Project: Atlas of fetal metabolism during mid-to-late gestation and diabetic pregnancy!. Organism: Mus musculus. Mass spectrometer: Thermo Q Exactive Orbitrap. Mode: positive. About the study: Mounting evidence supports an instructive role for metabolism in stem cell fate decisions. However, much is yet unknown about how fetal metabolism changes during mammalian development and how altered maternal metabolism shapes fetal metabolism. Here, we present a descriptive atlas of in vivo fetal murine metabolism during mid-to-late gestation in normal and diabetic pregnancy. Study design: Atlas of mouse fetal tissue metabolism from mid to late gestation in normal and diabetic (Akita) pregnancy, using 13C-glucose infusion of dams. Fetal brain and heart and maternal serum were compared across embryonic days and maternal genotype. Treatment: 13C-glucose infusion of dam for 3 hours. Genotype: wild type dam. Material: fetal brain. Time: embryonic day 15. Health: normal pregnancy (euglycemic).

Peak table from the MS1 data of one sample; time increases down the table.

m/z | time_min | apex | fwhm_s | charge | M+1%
104.083 | 5.54 | 1.8e4 | 53 | - | -
177.112 | 5.54 | 1.7e4 | 50 | - | -
171.138 | 5.54 | 1.6e4 | 25 | - | -
188.175 | 5.54 | 1.2e4 | 16 | - | -
118.120 | 5.59 | 2.1e5 | 22 | - | -
118.073 | 5.59 | 2.0e5 | 22 | - | -
267.058 | 5.59 | 1.8e5 | 29 | 1 | 12
194.102 | 5.59 | 1.7e5 | 29 | - | -
395.141 | 5.59 | 1.3e5 | 19 | 1 | 19
368.217 | 5.59 | 1.1e5 | 22 | 1 | 23
212.125 | 5.59 | 9.4e4 | 9 | - | -
300.191 | 5.59 | 8.8e4 | 19 | - | -
269.135 | 5.59 | 7.3e4 | 16 | - | -
216.123 | 5.59 | 4.2e4 | 35 | - | -
212.072 | 5.59 | 3.8e4 | 72 | - | -
319.113 | 5.59 | 3.6e4 | 22 | - | -
212.078 | 5.59 | 3.1e4 | 38 | - | -
188.091 | 5.59 | 2.8e4 | 41 | - | -
233.149 | 5.59 | 2.4e4 | 16 | - | -
288.202 | 5.59 | 2.0e4 | 22 | - | -
352.170 | 5.59 | 1.8e4 | 13 | - | -
215.102 | 5.59 | 1.6e4 | 25 | - | -
130.046 | 5.64 | 2.1e5 | 22 | 1 | 8
130.071 | 5.64 | 2.0e5 | 16 | - | -
212.011 | 5.64 | 1.1e5 | 19 | - | -
259.165 | 5.64 | 6.2e4 | 16 | - | -
244.128 | 5.64 | 5.3e4 | 28 | - | -
130.066 | 5.64 | 4.9e4 | 16 | - | -
413.177 | 5.64 | 4.6e4 | 16 | - | -
255.119 | 5.64 | 3.5e4 | 13 | - | -
364.170 | 5.64 | 3.4e4 | 13 | - | -
478.146 | 5.64 | 2.7e4 | 28 | - | -
208.063 | 5.64 | 1.9e4 | 13 | - | -
166.072 | 5.70 | 1.7e5 | 29 | - | -
262.139 | 5.70 | 5.8e4 | 13 | - | -
786.162 | 5.70 | 5.4e4 | 22 | 1 | 30
171.089 | 5.70 | 4.9e4 | 78 | - | -
170.116 | 5.70 | 4.4e4 | 25 | - | -
130.076 | 5.70 | 3.7e4 | 16 | - | -
235.092 | 5.70 | 3.3e4 | 25 | - | -
321.141 | 5.70 | 2.9e4 | 13 | - | -
448.192 | 5.70 | 1.5e4 | 16 | - | -
316.115 | 5.75 | 5.5e4 | 13 | - | -
381.179 | 5.75 | 4.7e4 | 19 | - | -
192.123 | 5.75 | 3.3e4 | 22 | - | -
267.119 | 5.81 | 2.3e5 | 22 | 1 | 17
117.040 | 5.81 | 1.4e5 | 35 | - | -
174.038 | 5.81 | 9.4e4 | 25 | - | -
152.068 | 5.81 | 6.0e4 | 19 | - | -
219.174 | 5.81 | 4.7e4 | 160 | - | -
337.160 | 5.81 | 3.9e4 | 32 | - | -
190.012 | 5.81 | 3.9e4 | 19 | - | -
257.074 | 5.81 | 3.6e4 | 22 | - | -
256.048 | 5.81 | 3.5e4 | 25 | - | -
445.163 | 5.81 | 2.7e4 | 25 | - | -
117.059 | 5.85 | 2.3e5 | 22 | - | -
160.096 | 5.85 | 1.7e5 | 29 | - | -
72.072 | 5.85 | 9.1e4 | 28 | - | -
160.034 | 5.85 | 7.8e4 | 32 | - | -
116.033 | 5.85 | 7.0e4 | 12 | - | -
90.055 | 5.85 | 4.9e4 | 25 | - | -
155.042 | 5.85 | 4.6e4 | 25 | - | -
170.068 | 5.85 | 3.9e4 | 29 | - | -
211.105 | 5.85 | 3.4e4 | 12 | - | -
209.068 | 5.85 | 2.8e4 | 16 | - | -
117.087 | 5.91 | 2.1e5 | 29 | - | -
234.143 | 5.91 | 1.7e5 | 25 | - | -
309.147 | 5.91 | 1.1e5 | 35 | - | -
286.175 | 5.91 | 1.1e5 | 35 | - | -
253.115 | 5.91 | 9.1e4 | 19 | - | -
498.279 | 5.91 | 6.5e4 | 29 | - | -
227.139 | 5.91 | 6.0e4 | 13 | - | -
182.053 | 5.91 | 4.7e4 | 16 | - | -
170.088 | 5.91 | 3.8e4 | 19 | - | -
152.070 | 5.91 | 3.8e4 | 22 | - | -
224.058 | 5.91 | 3.8e4 | 19 | - | -
232.131 | 5.91 | 3.6e4 | 19 | - | -
146.165 | 5.91 | 3.4e4 | 25 | - | -
70.081 | 5.91 | 3.1e4 | 13 | - | -
245.124 | 5.91 | 3.0e4 | 22 | - | -
73.076 | 5.91 | 2.4e4 | 19 | - | -
401.247 | 5.91 | 2.0e4 | 59 | - | -
71.073 | 5.91 | 1.9e4 | 22 | - | -
117.070 | 5.96 | 2.3e5 | 16 | - | -
71.069 | 5.96 | 1.6e5 | 28 | - | -
147.044 | 5.96 | 1.2e5 | 19 | - | -
387.142 | 5.96 | 1.2e5 | 22 | - | -
231.170 | 5.96 | 1.1e5 | 19 | - | -
297.144 | 5.96 | 1.0e5 | 16 | - | -
154.026 | 5.96 | 8.8e4 | 22 | - | -
119.049 | 5.96 | 8.3e4 | 16 | - | -
219.133 | 5.96 | 8.2e4 | 40 | - | -
371.112 | 5.96 | 8.0e4 | 19 | - | -
123.044 | 5.96 | 6.9e4 | 25 | - | -
182.146 | 5.96 | 6.1e4 | 19 | - | -
409.124 | 5.96 | 5.9e4 | 16 | - | -
193.094 | 5.96 | 5.8e4 | 38 | - | -
313.151 | 5.96 | 5.6e4 | 22 | - | -
235.147 | 5.96 | 5.4e4 | 22 | - | -
306.080 | 5.96 | 5.3e4 | 13 | - | -
279.100 | 5.96 | 5.0e4 | 22 | - | -
225.087 | 5.96 | 4.5e4 | 31 | - | -
228.053 | 5.96 | 4.4e4 | 56 | - | -
70.059 | 5.96 | 2.3e4 | 13 | - | -
368.166 | 5.96 | 2.1e4 | 16 | - | -
354.201 | 6.02 | 1.7e5 | 32 | - | -
284.098 | 6.02 | 9.9e4 | 22 | - | -
254.123 | 6.02 | 9.5e4 | 22 | - | -
226.044 | 6.02 | 9.3e4 | 22 | - | -
176.091 | 6.02 | 9.0e4 | 40 | - | -
136.021 | 6.02 | 6.0e4 | 189 | - | -
106.086 | 6.02 | 3.5e4 | 82 | - | -
70.072 | 6.02 | 1.8e4 | 22 | - | -
229.154 | 6.07 | 1.6e5 | 25 | - | -
188.035 | 6.07 | 1.1e5 | 22 | - | -
204.063 | 6.07 | 6.8e4 | 19 | - | -
182.077 | 6.07 | 6.2e4 | 28 | - | -
182.017 | 6.07 | 5.4e4 | 16 | - | -
330.168 | 6.07 | 5.4e4 | 56 | - | -
182.109 | 6.07 | 4.8e4 | 19 | - | -
162.086 | 6.12 | 2.1e5 | 9 | - | -
158.092 | 6.12 | 1.4e5 | 25 | - | -
157.097 | 6.12 | 8.0e4 | 47 | - | -
144.065 | 6.12 | 4.8e4 | 56 | - | -
116.091 | 6.17 | 1.6e5 | 34 | - | -
116.097 | 6.17 | 8.5e4 | 18 | - | -
160.120 | 6.17 | 7.7e4 | 28 | - | -
364.116 | 6.17 | 7.6e4 | 18 | - | -
369.212 | 6.17 | 5.0e4 | 22 | - | -
111.055 | 6.17 | 4.7e4 | 249 | - | -
130.159 | 6.17 | 4.0e4 | 25 | - | -
290.170 | 6.17 | 3.5e4 | 25 | - | -
393.168 | 6.17 | 3.5e4 | 34 | - | -
162.081 | 6.22 | 1.9e5 | 15 | - | -
160.142 | 6.22 | 1.2e5 | 21 | - | -
247.128 | 6.22 | 6.0e4 | 28 | - | -
162.157 | 6.22 | 5.6e4 | 15 | - | -
162.285 | 6.22 | 4.2e4 | 12 | - | -
102.092 | 6.22 | 4.1e4 | 44 | - | -
161.130 | 6.27 | 1.4e5 | 21 | - | -
213.063 | 6.27 | 1.4e5 | 15 | - | -
407.110 | 6.27 | 1.4e5 | 18 | - | -
163.092 | 6.27 | 9.6e4 | 21 | - | -
136.061 | 6.27 | 7.5e4 | 15 | - | -
388.138 | 6.27 | 6.3e4 | 18 | - | -
146.980 | 6.27 | 4.7e4 | 15 | - | -
175.058 | 6.27 | 4.4e4 | 15 | - | -
166.097 | 6.27 | 3.4e4 | 28 | - | -
85.027 | 6.27 | 2.9e4 | 21 | - | -
162.123 | 6.32 | 2.1e5 | 28 | - | -
162.095 | 6.32 | 2.0e5 | 21 | - | -
203.139 | 6.32 | 1.8e5 | 31 | - | -
170.096 | 6.32 | 1.4e5 | 66 | - | -
144.102 | 6.32 | 7.7e4 | 25 | - | -
160.105 | 6.32 | 7.6e4 | 28 | - | -
230.042 | 6.32 | 7.4e4 | 22 | - | -
176.104 | 6.32 | 6.7e4 | 21 | - | -
150.076 | 6.32 | 5.6e4 | 31 | - | -
349.207 | 6.32 | 5.1e4 | 12 | - | -
276.143 | 6.32 | 4.9e4 | 25 | - | -
160.117 | 6.32 | 4.6e4 | 21 | - | -
389.141 | 6.32 | 4.0e4 | 9 | - | -
390.144 | 6.32 | 3.3e4 | 15 | - | -
148.042 | 6.32 | 3.1e4 | 22 | - | -
269.039 | 6.37 | 1.5e5 | 18 | - | -
183.043 | 6.37 | 8.3e4 | 25 | - | -
175.133 | 6.37 | 6.9e4 | 18 | - | -
262.128 | 6.37 | 6.5e4 | 22 | - | -
139.018 | 6.37 | 5.1e4 | 113 | - | -
213.015 | 6.37 | 5.0e4 | 15 | - | -
279.118 | 6.37 | 4.7e4 | 25 | - | -
181.008 | 6.37 | 4.6e4 | 21 | - | -
167.154 | 6.37 | 4.6e4 | 21 | - | -
112.076 | 6.37 | 4.5e4 | 21 | - | -
270.119 | 6.37 | 3.9e4 | 21 | - | -
180.086 | 6.42 | 1.0e5 | 19 | - | -
236.150 | 6.42 | 5.1e4 | 19 | - | -
172.152 | 6.42 | 3.9e4 | 38 | - | -
104.082 | 6.42 | 3.6e4 | 28 | - | -
334.139 | 6.42 | 3.0e4 | 22 | - | -
196.080 | 6.42 | 2.8e4 | 38 | - | -
202.071 | 6.48 | 2.3e5 | 25 | - | -
259.092 | 6.48 | 2.2e5 | 19 | - | -
160.112 | 6.48 | 1.6e5 | 16 | - | -
132.065 | 6.48 | 1.3e5 | 9 | - | -
203.074 | 6.48 | 9.7e4 | 22 | - | -
413.096 | 6.48 | 6.2e4 | 16 | - | -
276.195 | 6.48 | 3.5e4 | 16 | - | -
254.069 | 6.48 | 3.4e4 | 22 | - | -
220.081 | 6.48 | 3.0e4 | 19 | - | -
170.068 | 6.48 | 3.0e4 | 25 | - | -
205.081 | 6.48 | 2.9e4 | 25 | - | -
170.151 | 6.48 | 2.9e4 | 35 | - | -
329.004 | 6.48 | 2.5e4 | 28 | - | -
192.050 | 6.53 | 1.7e5 | 28 | - | -
225.071 | 6.53 | 9.8e4 | 25 | - | -
342.201 | 6.53 | 8.0e4 | 16 | - | -
168.076 | 6.53 | 8.0e4 | 19 | - | -
204.077 | 6.53 | 7.8e4 | 25 | - | -
210.061 | 6.53 | 6.6e4 | 19 | - | -
330.129 | 6.53 | 5.3e4 | 16 | - | -
164.066 | 6.53 | 4.6e4 | 56 | - | -
203.052 | 6.53 | 4.6e4 | 19 | - | -
257.149 | 6.53 | 4.2e4 | 41 | - | -
156.102 | 6.53 | 4.2e4 | 16 | - | -
360.062 | 6.53 | 3.5e4 | 19 | - | -
208.045 | 6.53 | 3.2e4 | 19 | - | -
174.039 | 6.53 | 3.1e4 | 32 | - | -
305.127 | 6.53 | 3.1e4 | 22 | - | -
276.155 | 6.53 | 2.8e4 | 16 | - | -
282.118 | 6.53 | 2.7e4 | 28 | - | -
192.065 | 6.53 | 2.5e4 | 13 | - | -
104.043 | 6.53 | 2.5e4 | 35 | - | -
207.124 | 6.53 | 2.5e4 | 35 | - | -
366.069 | 6.53 | 2.2e4 | 13 | - | -
218.102 | 6.53 | 2.0e4 | 32 | - | -
220.063 | 6.53 | 1.8e4 | 13 | - | -
100.112 | 6.53 | 1.5e4 | 29 | - | -
332.074 | 6.58 | 1.5e5 | 22 | 1 | 14
241.129 | 6.58 | 1.5e5 | 22 | 1 | 11
212.127 | 6.58 | 1.5e5 | 41 | - | -
256.165 | 6.58 | 9.8e4 | 50 | - | -
533.193 | 6.58 | 4.7e4 | 19 | - | -
190.082 | 6.58 | 3.9e4 | 22 | - | -
104.042 | 6.58 | 3.3e4 | 31 | - | -
172.096 | 6.58 | 3.0e4 | 35 | - | -
235.117 | 6.58 | 2.7e4 | 32 | - | -
360.139 | 6.58 | 2.5e4 | 22 | - | -
487.212 | 6.58 | 2.4e4 | 16 | - | -
179.063 | 6.58 | 2.2e4 | 29 | - | -
192.086 | 6.58 | 1.9e4 | 13 | - | -
401.246 | 6.58 | 1.8e4 | 32 | - | -
244.048 | 6.64 | 1.7e5 | 19 | - | -
204.098 | 6.64 | 1.6e5 | 25 | 1 | 13
212.178 | 6.64 | 1.2e5 | 37 | 1 | 11
440.205 | 6.64 | 8.7e4 | 44 | 1 | 22
574.093 | 6.64 | 6.6e4 | 22 | - | -
212.137 | 6.64 | 4.2e4 | 35 | - | -
345.168 | 6.64 | 3.1e4 | 16 | - | -
123.055 | 6.64 | 2.9e4 | 44 | - | -
277.089 | 6.64 | 2.8e4 | 16 | - | -
382.199 | 6.64 | 2.8e4 | 29 | - | -
200.113 | 6.64 | 2.5e4 | 19 | - | -
212.123 | 6.64 | 2.5e4 | 25 | - | -
236.112 | 6.64 | 2.3e4 | 29 | - | -
366.115 | 6.64 | 2.2e4 | 16 | - | -
135.067 | 6.64 | 2.0e4 | 32 | - | -
190.118 | 6.64 | 2.0e4 | 16 | - | -
260.074 | 6.64 | 1.9e4 | 13 | - | -
212.130 | 6.69 | 1.8e5 | 16 | - | -
212.062 | 6.69 | 1.5e5 | 34 | - | -
212.011 | 6.69 | 1.5e5 | 40 | - | -
164.029 | 6.69 | 1.4e5 | 16 | - | -
120.059 | 6.69 | 8.8e4 | 25 | - | -
120.056 | 6.69 | 8.6e4 | 22 | - | -
219.097 | 6.69 | 6.9e4 | 32 | 1 | 26
211.088 | 6.69 | 6.5e4 | 22 | - | -
292.102 | 6.69 | 5.7e4 | 22 | - | -
209.068 | 6.69 | 3.7e4 | 40 | - | -
423.182 | 6.69 | 3.0e4 | 35 | - | -
142.086 | 6.69 | 2.8e4 | 29 | - | -
178.071 | 6.69 | 2.7e4 | 19 | - | -
401.175 | 6.69 | 2.6e4 | 22 | - | -
208.078 | 6.69 | 2.3e4 | 16 | - | -
244.117 | 6.69 | 2.3e4 | 32 | - | -
120.058 | 6.74 | 1.8e5 | 19 | - | -
406.131 | 6.74 | 1.6e5 | 25 | 1 | 20
124.087 | 6.74 | 1.5e5 | 38 | - | -
120.073 | 6.74 | 1.3e5 | 19 | - | -
205.118 | 6.74 | 1.3e5 | 22 | - | -
120.075 | 6.74 | 1.3e5 | 12 | - | -
176.128 | 6.74 | 1.3e5 | 22 | - | -
363.105 | 6.74 | 1.1e5 | 12 | - | -
384.149 | 6.74 | 9.7e4 | 25 | - | -
266.030 | 6.74 | 8.2e4 | 19 | - | -
314.084 | 6.74 | 7.7e4 | 19 | - | -
193.094 | 6.74 | 7.6e4 | 34 | - | -
411.160 | 6.74 | 5.9e4 | 16 | - | -
385.088 | 6.74 | 5.6e4 | 12 | - | -
173.092 | 6.74 | 5.5e4 | 19 | - | -
265.102 | 6.74 | 4.6e4 | 19 | - | -
760.582 | 6.74 | 4.6e4 | 38 | - | -
288.012 | 6.74 | 4.1e4 | 13 | - | -
311.108 | 6.74 | 3.9e4 | 29 | - | -
236.073 | 6.74 | 3.3e4 | 31 | - | -
323.997 | 6.74 | 3.3e4 | 12 | - | -
422.105 | 6.74 | 3.0e4 | 19 | - | -
221.042 | 6.74 | 2.8e4 | 16 | - | -
138.599 | 6.74 | 2.7e4 | 19 | - | -
327.102 | 6.74 | 2.4e4 | 19 | - | -
186.123 | 6.74 | 2.2e4 | 22 | - | -
230.027 | 6.74 | 2.1e4 | 25 | - | -
191.110 | 6.74 | 1.8e4 | 25 | - | -
429.158 | 6.74 | 1.7e4 | 16 | - | -
323.063 | 6.74 | 1.7e4 | 12 | - | -
382.121 | 6.74 | 1.7e4 | 22 | - | -
104.074 | 6.74 | 1.6e4 | 22 | - | -
189.106 | 6.74 | 1.5e4 | 22 | - | -
782.565 | 6.74 | 1.3e4 | 19 | - | -
212.084 | 6.79 | 1.9e5 | 35 | 1 | 20
310.112 | 6.79 | 1.8e5 | 22 | 1 | 13
212.086 | 6.79 | 1.6e5 | 25 | - | -
213.094 | 6.79 | 1.2e5 | 41 | - | -
503.207 | 6.79 | 1.2e5 | 19 | 1 | 19
239.123 | 6.79 | 1.1e5 | 19 | - | -
198.042 | 6.79 | 1.1e5 | 19 | - | -
212.059 | 6.79 | 1.0e5 | 88 | - | -
312.116 | 6.79 | 1.0e5 | 16 | 1 | 31
174.076 | 6.79 | 1.0e5 | 19 | - | -
332.094 | 6.79 | 9.9e4 | 16 | - | -
233.063 | 6.79 | 9.7e4 | 16 | 1 | 20
429.170 | 6.79 | 7.4e4 | 16 | - | -
274.091 | 6.79 | 7.0e4 | 25 | - | -
380.150 | 6.79 | 6.8e4 | 16 | - | -
208.063 | 6.79 | 6.6e4 | 22 | - | -
181.033 | 6.79 | 5.2e4 | 12 | - | -
232.042 | 6.79 | 4.6e4 | 25 | - | -
302.134 | 6.79 | 4.4e4 | 16 | - | -
260.171 | 6.79 | 4.4e4 | 22 | - | -
216.047 | 6.79 | 4.3e4 | 16 | - | -
396.128 | 6.79 | 4.3e4 | 12 | - | -
373.207 | 6.79 | 3.9e4 | 16 | - | -
102.083 | 6.79 | 3.7e4 | 12 | - | -
212.069 | 6.79 | 3.5e4 | 22 | - | -
168.068 | 6.79 | 3.5e4 | 32 | - | -
155.042 | 6.79 | 3.1e4 | 12 | - | -
290.170 | 6.79 | 3.0e4 | 16 | - | -
487.278 | 6.79 | 3.0e4 | 19 | - | -
187.107 | 6.79 | 2.9e4 | 22 | - | -
374.164 | 6.79 | 2.8e4 | 12 | - | -
128.071 | 6.79 | 2.7e4 | 35 | - | -
190.049 | 6.79 | 2.1e4 | 25 | - | -
265.085 | 6.79 | 2.1e4 | 16 | - | -
193.133 | 6.79 | 1.9e4 | 29 | - | -
488.234 | 6.79 | 1.8e4 | 12 | - | -
330.058 | 6.79 | 1.3e4 | 12 | - | -
170.128 | 6.79 | 1.2e4 | 16 | - | -
358.196 | 6.84 | 1.7e5 | 25 | 1 | 18
120.071 | 6.84 | 1.7e5 | 16 | - | -
189.087 | 6.84 | 1.3e5 | 25 | - | -
279.047 | 6.84 | 8.9e4 | 13 | - | -
148.060 | 6.84 | 7.9e4 | 22 | - | -
346.123 | 6.84 | 4.8e4 | 19 | - | -
231.097 | 6.84 | 4.8e4 | 32 | - | -
308.090 | 6.84 | 4.0e4 | 38 | - | -
228.122 | 6.84 | 3.9e4 | 38 | - | -
212.078 | 6.84 | 3.9e4 | 22 | - | -
302.144 | 6.84 | 3.2e4 | 19 | - | -
441.153 | 6.84 | 3.0e4 | 19 | - | -
177.069 | 6.84 | 3.0e4 | 13 | - | -
266.123 | 6.84 | 2.7e4 | 29 | - | -
432.235 | 6.84 | 2.6e4 | 29 | - | -
330.138 | 6.84 | 2.2e4 | 16 | - | -
360.149 | 6.90 | 1.9e5 | 16 | - | -
120.050 | 6.90 | 1.5e5 | 32 | - | -
401.213 | 6.90 | 9.4e4 | 22 | - | -
212.064 | 6.90 | 9.3e4 | 16 | - | -
383.085 | 6.90 | 8.9e4 | 19 | - | -
212.052 | 6.90 | 5.0e4 | 35 | - | -
146.165 | 6.90 | 4.5e4 | 32 | - | -
102.028 | 6.90 | 3.6e4 | 16 | - | -
203.102 | 6.90 | 3.2e4 | 16 | - | -
502.143 | 6.90 | 2.3e4 | 13 | - | -
620.122 | 6.95 | 2.3e5 | 13 | - | -
120.081 | 6.95 | 2.0e5 | 10 | - | -
247.139 | 6.95 | 1.9e5 | 19 | - | -
212.015 | 6.95 | 1.5e5 | 35 | - | -
219.133 | 6.95 | 1.3e5 | 16 | - | -
223.081 | 6.95 | 7.8e4 | 19 | - | -
370.094 | 6.95 | 6.2e4 | 13 | - | -
240.107 | 6.95 | 3.0e4 | 19 | - | -
206.067 | 6.95 | 1.9e4 | 16 | - | -
188.103 | 7.00 | 1.6e5 | 16 | - | -
280.091 | 7.00 | 1.1e5 | 16 | - | -
328.113 | 7.00 | 1.0e5 | 13 | - | -
385.153 | 7.00 | 9.3e4 | 13 | - | -
250.150 | 7.00 | 7.5e4 | 16 | - | -
233.112 | 7.00 | 6.3e4 | 22 | - | -
184.073 | 7.06 | 2.0e5 | 16 | - | -
258.132 | 7.06 | 1.7e5 | 12 | - | -
110.007 | 7.06 | 1.4e5 | 18 | - | -
258.087 | 7.06 | 1.3e5 | 15 | - | -
126.030 | 7.06 | 8.4e4 | 12 | - | -
114.055 | 7.06 | 7.7e4 | 9 | - | -
104.107 | 7.11 | 1.7e5 | 15 | - | -
251.141 | 7.11 | 1.7e5 | 18 | - | -
283.109 | 7.11 | 1.7e5 | 12 | - | -
507.107 | 7.11 | 1.4e5 | 12 | - | -
751.092 | 7.11 | 1.2e5 | 12 | - | -
71.073 | 7.11 | 7.4e4 | 12 | - | -
643.104 | 7.16 | 1.8e5 | 12 | - | -
90.078 | 7.16 | 1.4e5 | 27 | - | -
598.097 | 7.21 | 2.0e5 | 21 | - | -
340.083 | 7.21 | 1.5e5 | 12 | - | -
593.121 | 7.21 | 1.5e5 | 15 | - | -
398.032 | 7.21 | 1.4e5 | 28 | - | -
91.286 | 7.21 | 1.2e5 | 30 | - | -
126.012 | 7.25 | 1.4e5 | 27 | - | -
90.064 | 7.25 | 1.3e5 | 27 | - | -
90.046 | 7.25 | 1.3e5 | 27 | - | -
